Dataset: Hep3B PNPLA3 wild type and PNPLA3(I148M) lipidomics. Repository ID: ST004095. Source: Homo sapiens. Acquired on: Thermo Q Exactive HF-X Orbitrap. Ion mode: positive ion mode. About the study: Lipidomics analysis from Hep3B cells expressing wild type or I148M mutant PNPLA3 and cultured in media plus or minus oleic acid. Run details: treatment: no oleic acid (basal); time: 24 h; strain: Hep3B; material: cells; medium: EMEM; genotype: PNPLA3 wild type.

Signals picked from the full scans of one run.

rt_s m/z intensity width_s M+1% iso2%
716 601.519 4.9e6 8 50 -
716 1512.096 3.3e6 10 80 98
716 1519.147 3.1e6 12 73 49
716 1524.100 1.3e6 9 - -
716 1580.161 8.5e5 13 - -
716 765.524 7.5e5 17 - -
716 818.568 4.5e6 15 61 -
716 1550.115 2.9e6 12 103 108
716 1532.066 2.3e6 7 110 -
716 1576.130 2.2e6 11 85 -
716 1471.059 7.8e5 6 94 -
716 894.606 7.7e5 28 - -
717 563.503 2.8e6 10 36 -
717 1515.117 2.6e6 15 - -
717 1538.110 2.1e6 12 89 -
717 1656.112 1.8e6 4 79 -
717 760.370 1.1e6 3 - -
717 778.902 9.8e5 13 - -
717 772.781 9.7e5 7 - -
717 804.592 8.5e5 11 - -
717 807.637 8.0e5 6 - -
717 1631.109 7.1e5 6 - -
717 1582.175 7.0e5 12 - -
718 651.535 1.5e6 13 - -
719 930.606 6.7e6 6 60 -
719 653.550 6.7e6 6 30 14
719 627.534 5.7e6 11 40 -
719 913.579 3.0e6 6 51 -
719 1578.143 1.6e6 11 - -
719 911.562 1.3e6 9 - -
719 1496.069 1.2e6 9 73 101
719 1558.078 7.9e5 4 97 -
719 681.482 6.9e5 6 - -
720 1540.126 2.4e6 11 - -
720 762.563 9.2e5 10 - -
720 1476.099 8.1e5 10 75 -
720 1581.167 7.7e5 16 - -
721 793.594 3.0e6 19 - -
721 694.565 5.9e5 14 - -
722 752.521 1.3e6 9 - -
722 791.539 1.2e6 8 - -
722 1579.149 1.1e6 7 - -
722 1537.099 9.8e5 11 - -
722 1499.085 9.7e5 9 - -
722 933.625 8.4e5 10 - -
723 589.519 3.0e6 9 47 -
723 850.560 2.3e6 11 50 -
723 246.101 6.6e5 29 - -
723 1525.195 5.7e5 9 - -
724 792.590 5.7e6 23 - -
724 658.510 1.5e6 64 - -
724 512.416 1.0e6 34 - -
724 684.203 9.7e5 24 - -
724 1522.085 9.1e5 6 149 -
724 1502.111 7.8e5 14 - -
724 700.528 7.0e5 6 - -
724 695.646 6.5e5 5 - -
724 1485.069 6.1e5 5 - -
725 692.559 3.1e6 24 54 -
725 713.656 2.8e6 9 49 -
725 1306.065 1.5e6 8 101 -
725 1500.095 1.3e6 15 - -
725 540.447 1.1e6 25 - -
725 1564.126 1.1e6 16 84 -
725 1332.081 9.6e5 7 - -
725 1344.081 9.4e5 8 106 63
725 1548.103 5.8e5 6 - -
726 264.269 3.7e6 7 - -
726 576.475 2.3e6 7 38 -
726 880.590 1.4e6 6 53 -
726 1370.093 8.2e5 7 - -
726 705.583 7.2e5 14 - -
726 1313.108 7.0e5 6 - -
726 703.655 5.2e5 23 - -
727 613.519 4.2e6 7 45 15
727 502.498 3.6e6 6 45 -
727 582.557 2.0e6 6 40 -
727 1076.031 1.2e6 4 98 -
727 214.440 1.1e6 10 - -
727 639.535 1.0e6 9 - -
727 1508.069 8.7e5 4 - -
727 658.597 7.1e5 17 - -
728 716.558 2.1e6 35 - -
728 665.655 2.0e6 30 - -
728 600.468 1.4e6 27 - -
728 687.631 1.3e6 37 - -
728 282.279 8.8e5 10 - -
728 777.602 6.5e5 15 - -
728 890.657 6.2e5 3 - -
729 702.536 1.3e6 27 - -
729 629.505 6.1e5 12 - -
729 864.575 3.6e6 10 59 18
729 526.431 1.8e6 67 35 -
729 591.535 1.7e6 15 39 -
729 584.473 1.1e6 34 - -
729 617.550 1.0e6 10 - -
729 571.461 6.4e5 19 - -
729 683.657 5.4e5 19 - -
730 918.606 2.5e6 7 64 -
730 614.484 1.9e6 25 - -
